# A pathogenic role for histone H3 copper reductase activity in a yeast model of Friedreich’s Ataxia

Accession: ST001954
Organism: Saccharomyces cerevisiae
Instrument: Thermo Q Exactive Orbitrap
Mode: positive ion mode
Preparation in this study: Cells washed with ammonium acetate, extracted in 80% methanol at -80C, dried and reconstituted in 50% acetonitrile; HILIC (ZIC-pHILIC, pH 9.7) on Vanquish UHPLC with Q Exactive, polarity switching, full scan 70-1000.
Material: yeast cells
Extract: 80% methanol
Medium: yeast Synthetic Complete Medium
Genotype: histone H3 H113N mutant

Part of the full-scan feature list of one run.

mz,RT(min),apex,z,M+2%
182.1289,8.97,1.7e5,-,-
144.0932,8.97,1.6e5,-,-
123.0406,8.97,1.5e5,-,-
144.0404,8.97,1.5e5,-,-
265.0751,9.02,1.4e6,-,-
265.0514,9.02,1.2e6,-,-
122.0659,9.02,1.2e6,-,-
276.1294,9.02,1.0e6,-,-
122.1071,9.02,3.7e5,-,-
80.0493,9.02,2.4e5,-,-
191.0664,9.02,2.4e5,-,-
122.0366,9.02,1.9e5,-,-
163.0943,9.02,1.6e5,-,-
91.3086,9.02,1.3e5,-,-
522.2026,9.07,3.8e5,-,-
142.0265,9.07,3.4e5,-,-
126.0374,9.07,2.5e5,-,-
249.7454,9.07,2.5e5,-,-
138.0663,9.07,1.6e5,-,-
79.0219,9.07,1.4e5,-,-
112.0219,9.07,1.1e5,-,-
265.1393,9.12,1.4e6,-,-
265.1681,9.12,1.2e6,-,-
349.0544,9.12,5.8e5,-,-
219.1339,9.12,5.4e5,-,-
231.0263,9.12,4.5e5,-,-
81.0446,9.12,4.4e5,-,-
122.0577,9.12,3.4e5,-,-
248.0538,9.12,2.8e5,-,-
145.0472,9.12,2.3e5,-,-
210.0761,9.17,1.2e6,-,-
262.1039,9.17,1.1e6,-,-
265.1474,9.17,8.8e5,-,-
175.0902,9.17,1.2e5,-,-
237.0905,9.21,1.1e6,-,-
296.0974,9.21,9.4e5,-,-
221.0769,9.21,6.6e5,-,-
134.0272,9.21,5.5e5,-,-
224.0731,9.21,3.2e5,-,-
290.1453,9.21,2.6e5,-,-
263.1249,9.21,2.0e5,-,-
125.0712,9.21,1.2e5,-,-
201.1235,9.21,8.8e4,-,-
148.0798,9.27,7.3e5,-,-
144.0656,9.27,5.0e5,-,-
248.0880,9.27,4.0e5,-,-
84.0450,9.27,3.8e5,-,-
414.8844,9.27,3.5e5,-,-
205.0871,9.27,3.0e5,-,-
265.0765,9.27,3.0e5,-,-
198.0975,9.27,2.4e5,-,-
278.1281,9.27,2.2e5,-,-
76.0764,9.27,2.0e5,-,-
308.0285,9.27,1.0e5,-,-
76.0215,9.27,9.4e4,-,-
168.0293,9.27,8.4e4,-,-
156.0659,9.27,7.4e4,-,-
335.0736,9.31,1.4e6,-,-
324.0592,9.31,8.5e5,-,-
98.9847,9.31,2.5e5,-,-
116.0111,9.31,1.5e5,-,-
203.0068,9.31,1.4e5,-,-
433.8869,9.31,1.3e5,-,-
416.8605,9.31,1.2e5,-,-
148.0137,9.31,1.1e5,-,-
88.0399,9.31,9.4e4,-,-
190.0712,9.31,8.4e4,-,-
112.0509,9.31,8.1e4,-,-
156.0545,9.31,6.5e4,-,-
113.0002,9.31,5.5e4,-,-
130.0337,9.31,3.8e4,-,-
190.0862,9.36,1.1e6,2,-
338.1557,9.36,8.7e5,-,-
464.1924,9.36,4.8e5,-,-
260.0531,9.36,3.5e5,-,-
245.0590,9.36,2.9e5,-,-
253.0654,9.36,1.9e5,-,-
436.1862,9.36,1.6e5,-,-
148.0666,9.36,1.2e5,-,-
218.5969,9.36,7.7e4,-,-
292.1030,9.36,5.7e4,-,-
250.1230,9.36,5.7e4,-,-
157.0608,9.36,5.6e4,-,-
162.0585,9.36,4.8e4,-,-
100.0398,9.36,4.7e4,-,-
221.0852,9.36,4.7e4,-,-
137.6100,9.41,7.6e5,-,-
219.0977,9.41,5.0e5,-,-
262.1402,9.41,4.6e5,-,-
252.0733,9.41,3.5e5,-,-
109.0288,9.41,3.1e5,-,-
138.1116,9.41,2.0e5,-,-
408.0905,9.41,1.6e5,-,-
207.0056,9.41,1.6e5,-,-
322.0899,9.41,1.4e5,-,-
308.1059,9.41,1.3e5,-,-
168.0769,9.41,1.3e5,-,-
225.0158,9.41,1.2e5,-,-
256.0814,9.41,1.1e5,-,-
289.1618,9.41,1.1e5,-,-
199.1806,9.41,1.1e5,-,-
100.1126,9.41,1.0e5,-,-
394.0747,9.41,6.7e4,-,-
183.0865,9.41,5.7e4,-,-
76.0764,9.46,8.8e5,-,-
310.1131,9.46,6.1e5,1,-
476.1997,9.46,6.1e5,1,8
84.0451,9.46,3.4e5,-,-
290.0090,9.46,2.3e5,-,-
274.2118,9.46,2.0e5,-,-
247.1403,9.46,1.5e5,-,-
273.1472,9.46,1.4e5,-,-
171.0054,9.46,1.2e5,-,-
173.0922,9.46,1.1e5,-,-
266.1655,9.46,1.1e5,-,-
148.0117,9.46,1.1e5,-,-
386.2316,9.46,1.0e5,-,-
169.0973,9.46,9.8e4,-,-
157.0972,9.46,9.2e4,-,-
90.0919,9.46,7.4e4,-,-
266.2324,9.46,7.4e4,-,-
307.9461,9.46,7.0e4,-,-
167.0816,9.46,6.0e4,-,-
158.1177,9.46,5.9e4,-,-
144.0297,9.46,5.6e4,-,-
159.0846,9.46,5.5e4,-,-
189.0871,9.46,5.5e4,-,-
172.1333,9.46,4.8e4,-,-
172.0970,9.46,4.3e4,-,-
304.1616,9.51,1.3e6,1,-
205.0821,9.51,1.1e6,1,-
90.0556,9.51,9.2e5,-,-
447.0676,9.51,4.6e5,-,-
204.0658,9.51,2.8e5,-,-
233.0595,9.51,1.1e5,-,-
113.1077,9.51,1.1e5,-,-
258.1101,9.51,1.0e5,-,-
174.0875,9.51,1.0e5,-,-
216.0657,9.51,8.5e4,-,-
212.0593,9.51,8.4e4,-,-
147.0829,9.51,7.2e4,-,-
77.0220,9.51,4.8e4,-,-
181.0445,9.51,4.7e4,-,-
160.0605,9.51,4.5e4,-,-
215.0485,9.51,4.5e4,-,-
130.0890,9.51,3.7e4,-,-
261.0373,9.56,1.5e6,1,-
380.1122,9.56,1.0e6,1,-
264.0870,9.56,7.1e5,-,-
120.0447,9.56,6.0e5,-,-
437.1337,9.56,4.5e5,-,-
500.0232,9.56,2.5e5,-,-
283.0926,9.56,2.0e5,-,-
137.0459,9.56,1.9e5,-,-
447.1609,9.56,1.8e5,-,-
283.0182,9.56,1.2e5,-,-
202.0712,9.56,1.2e5,-,-
180.0655,9.56,1.1e5,-,-
497.4795,9.56,8.4e4,-,-
118.0655,9.56,6.5e4,-,-
217.1297,9.56,6.3e4,-,-
433.3311,9.56,5.3e4,-,-
104.0711,9.60,7.4e5,-,-
273.0370,9.60,2.5e5,-,-
330.0731,9.60,2.4e5,-,-
388.0304,9.60,2.4e5,-,-
568.1209,9.60,1.7e5,-,-
308.0762,9.60,1.6e5,-,-
246.0764,9.60,1.6e5,-,-
295.1229,9.60,1.5e5,-,-
122.0667,9.60,1.1e5,-,-
323.0905,9.60,9.6e4,-,-
300.0509,9.60,8.8e4,-,-
410.1226,9.60,7.6e4,-,-
291.0472,9.60,7.0e4,-,-
572.1983,9.60,7.0e4,-,-
147.0845,9.60,6.8e4,-,-
276.0476,9.60,6.4e4,-,-
132.0544,9.60,5.7e4,-,-
122.0814,9.60,4.9e4,-,-
311.1335,9.60,4.4e4,-,-
145.0690,9.60,4.3e4,-,-
170.0928,9.60,3.6e4,-,-
290.1459,9.66,1.0e6,1,-
441.1109,9.66,1.3e5,-,-
262.0923,9.66,9.3e4,-,-
615.1751,9.66,9.2e4,-,-
508.2077,9.66,5.8e4,-,-
188.1284,9.66,4.5e4,-,-
151.0617,9.66,4.1e4,-,-
111.0444,9.66,4.0e4,-,-
158.0925,9.66,3.8e4,-,-
536.2126,9.66,3.7e4,-,-
191.0664,9.71,1.0e6,-,-
164.0919,9.71,1.1e5,-,-
182.0926,9.71,5.2e4,-,-
170.0635,9.71,4.1e4,-,-
874.1464,9.75,2.2e5,-,-
268.6099,9.75,2.1e5,-,-
589.0450,9.75,1.5e5,-,-
233.0591,9.75,1.4e5,-,-
714.1158,9.75,1.0e5,-,-
156.0835,9.75,9.2e4,-,-
161.0922,9.75,6.0e4,-,-
398.8788,9.75,5.3e4,-,-
122.0870,9.75,5.0e4,-,-
129.0742,9.75,4.8e4,-,-
497.9812,9.75,4.6e4,-,-
117.0662,9.75,4.5e4,-,-
91.0589,9.75,3.8e4,-,-
227.1392,9.75,3.3e4,-,-
195.1131,9.75,2.8e4,-,-
567.0624,9.80,3.3e5,-,-
204.1476,9.80,2.3e5,-,-
665.0393,9.80,1.9e5,-,-
212.0843,9.80,1.8e5,-,-
181.0609,9.80,1.3e5,-,-
148.0734,9.80,1.1e5,-,-
265.0524,9.80,1.1e5,-,-
121.0692,9.80,1.1e5,-,-
147.0571,9.80,9.6e4,-,-
212.0801,9.80,6.7e4,-,-
97.0274,9.80,5.5e4,-,-
233.1248,9.80,4.9e4,-,-
213.1235,9.80,4.9e4,-,-
172.0969,9.80,4.3e4,-,-
99.0558,9.80,3.9e4,-,-
151.0867,9.80,3.8e4,-,-
103.0871,9.85,3.3e5,-,-
86.0607,9.85,1.8e5,-,-
366.0963,9.85,1.6e5,-,-
308.0332,9.85,1.2e5,-,-
289.1146,9.85,1.2e5,-,-
303.0475,9.85,9.3e4,-,-
163.0537,9.85,9.2e4,-,-
120.0810,9.85,7.0e4,-,-
203.0752,9.85,6.4e4,-,-
314.1469,9.85,5.3e4,-,-
258.1691,9.85,4.6e4,-,-
187.1078,9.85,3.8e4,-,-
136.0758,9.85,3.7e4,-,-
251.0269,9.85,3.4e4,-,-
529.9721,9.90,3.2e5,-,-
525.0299,9.90,2.4e5,-,-
483.1215,9.90,2.0e5,-,-
195.1236,9.90,1.7e5,-,-
139.0180,9.90,8.3e4,-,-
379.1283,9.90,6.6e4,-,-
76.0215,9.90,6.1e4,-,-
97.0402,9.90,6.0e4,-,-
119.0900,9.90,5.0e4,-,-
420.3188,9.90,4.9e4,-,-
308.0673,9.90,4.7e4,-,-
123.0556,9.95,1.4e6,-,-
364.0652,9.95,9.4e5,-,-
104.0711,9.95,7.5e5,-,-
188.1759,9.95,6.9e5,-,-
427.0954,9.95,6.6e5,1,-
409.1389,9.95,5.7e5,1,-
570.9992,9.95,5.3e5,1,14
538.1274,9.95,2.5e5,-,-
437.1338,9.95,2.2e5,-,-
176.0378,9.95,1.5e5,-,-
212.1046,9.95,1.3e5,-,-
205.1547,9.95,8.8e4,-,-
237.0506,9.95,4.4e4,-,-
577.1368,9.95,4.0e4,-,-
388.1285,9.95,4.0e4,-,-
183.0767,9.95,2.7e4,-,-
177.0508,10.00,9.8e5,-,-
274.0144,10.00,4.1e5,-,-
338.1556,10.00,3.5e5,1,-
427.1647,10.00,2.4e5,-,-
265.0603,10.00,2.0e5,-,-
265.2223,10.00,1.2e5,-,-
308.1509,10.00,1.2e5,-,-
433.2042,10.00,1.2e5,-,-
257.1495,10.00,8.8e4,-,-
147.0963,10.00,8.6e4,-,-
254.1610,10.00,7.6e4,-,-
348.0704,10.00,7.2e4,-,-
157.1912,10.00,7.0e4,-,-
147.0296,10.00,5.4e4,-,-
156.0594,10.00,5.2e4,-,-
253.0740,10.00,3.9e4,-,-
521.0670,10.05,1.4e6,-,-
276.1555,10.05,1.1e6,1,-
127.0393,10.05,5.4e5,-,-
375.1147,10.05,5.0e5,-,-
207.0056,10.05,4.2e5,-,-
408.0903,10.05,3.6e5,-,-
744.0832,10.05,2.5e5,-,-
260.0531,10.05,2.3e5,-,-
160.0428,10.05,2.0e5,-,-
370.0737,10.05,2.0e5,-,-
98.9848,10.05,1.8e5,-,-
284.0532,10.05,1.5e5,-,-
372.5449,10.05,1.2e5,-,-
200.1105,10.05,1.0e5,-,-
147.1241,10.05,7.0e4,-,-
109.0289,10.05,6.8e4,-,-
157.1483,10.05,6.6e4,-,-
158.1672,10.05,6.4e4,-,-
157.2224,10.05,6.3e4,-,-
147.0718,10.05,5.5e4,-,-
168.0657,10.05,4.0e4,-,-
227.1392,10.05,3.9e4,-,-
157.0610,10.05,3.5e4,-,-
133.0320,10.05,3.0e4,-,-
457.1389,10.10,9.7e5,1,-
568.1212,10.10,5.2e5,1,-
281.1068,10.10,4.3e5,1,-
283.0188,10.10,2.6e5,-,-
487.1118,10.10,2.5e5,2,-
465.1827,10.10,1.4e5,-,-
201.1599,10.10,1.3e5,-,-
973.2167,10.10,1.3e5,1,-
540.1428,10.10,1.2e5,-,-
472.1250,10.10,1.1e5,-,-
146.9804,10.10,1.0e5,-,-
134.0813,10.10,8.5e4,-,-
466.1669,10.10,8.2e4,-,-
394.0749,10.10,7.6e4,-,-
157.1634,10.10,6.4e4,-,-
419.1884,10.10,5.9e4,-,-
246.1337,10.10,5.1e4,-,-
212.1121,10.10,3.6e4,-,-
395.1232,10.15,4.7e5,-,-
603.1533,10.15,3.7e5,-,-
164.1283,10.15,1.8e5,-,-
156.0701,10.15,1.1e5,-,-
140.1435,10.15,1.0e5,-,-
219.1704,10.15,9.8e4,-,-
349.1352,10.15,9.4e4,-,-
290.6943,10.15,8.8e4,-,-
186.1239,10.15,8.3e4,-,-
423.0897,10.15,8.2e4,-,-
226.1110,10.15,8.0e4,-,-
189.1792,10.15,7.4e4,-,-
147.0972,10.15,6.9e4,-,-
147.0583,10.15,6.6e4,-,-
207.1593,10.15,6.4e4,-,-
566.0785,10.15,5.8e4,-,-
428.1679,10.15,4.7e4,-,-
181.0973,10.15,3.9e4,-,-
152.0919,10.21,1.2e6,1,-
343.1234,10.21,6.2e5,-,-
150.0585,10.21,4.2e5,-,-
365.1054,10.21,3.7e5,-,-
490.1767,10.21,2.8e5,-,-
163.0601,10.21,2.1e5,-,-
212.1057,10.21,1.8e5,-,-
190.1075,10.21,1.8e5,-,-
650.2074,10.21,1.6e5,-,-
209.6243,10.21,1.6e5,-,-
432.2380,10.21,1.1e5,-,-
338.1013,10.21,9.2e4,-,-
307.9504,10.21,7.6e4,-,-
415.2114,10.21,6.8e4,-,-
157.1768,10.21,6.3e4,-,-
374.1558,10.21,6.0e4,-,-
157.1180,10.21,5.6e4,-,-
117.1026,10.21,3.4e4,-,-
187.0004,10.26,1.4e6,-,-
204.0270,10.26,5.7e5,-,-
509.1550,10.26,4.6e5,1,-
368.2577,10.26,3.3e5,1,-
481.1059,10.26,2.6e5,-,-
144.9823,10.26,2.2e5,-,-
223.6272,10.26,1.3e5,-,-
156.0836,10.26,1.2e5,-,-
359.1481,10.26,1.1e5,-,-
140.9948,10.26,1.0e5,-,-
351.0685,10.26,6.7e4,-,-
458.6008,10.26,6.5e4,-,-
309.5202,10.26,5.4e4,-,-
112.0509,10.26,3.9e4,-,-
331.1531,10.26,3.8e4,-,-
404.0254,10.31,8.9e5,1,-
290.0982,10.31,2.7e5,-,-
84.0451,10.31,2.5e5,-,-
216.6320,10.31,1.7e5,-,-
422.1059,10.31,1.5e5,-,-
333.0580,10.31,1.0e5,-,-
208.9824,10.31,6.8e4,-,-
160.0969,10.31,5.8e4,-,-
100.0398,10.31,3.9e4,-,-
187.1079,10.31,3.3e4,-,-
229.1545,10.31,2.7e4,-,-
519.1792,10.36,4.6e5,-,-
645.1314,10.36,2.8e5,-,-
400.1173,10.36,2.6e5,1,-
212.1302,10.36,2.0e5,-,-
347.1020,10.36,2.0e5,-,-
323.0690,10.36,1.4e5,-,-
88.0763,10.36,1.3e5,-,-
615.1766,10.36,9.7e4,-,-
199.1079,10.36,8.1e4,-,-
521.1756,10.36,3.9e4,-,-
409.1664,10.36,3.3e4,-,-
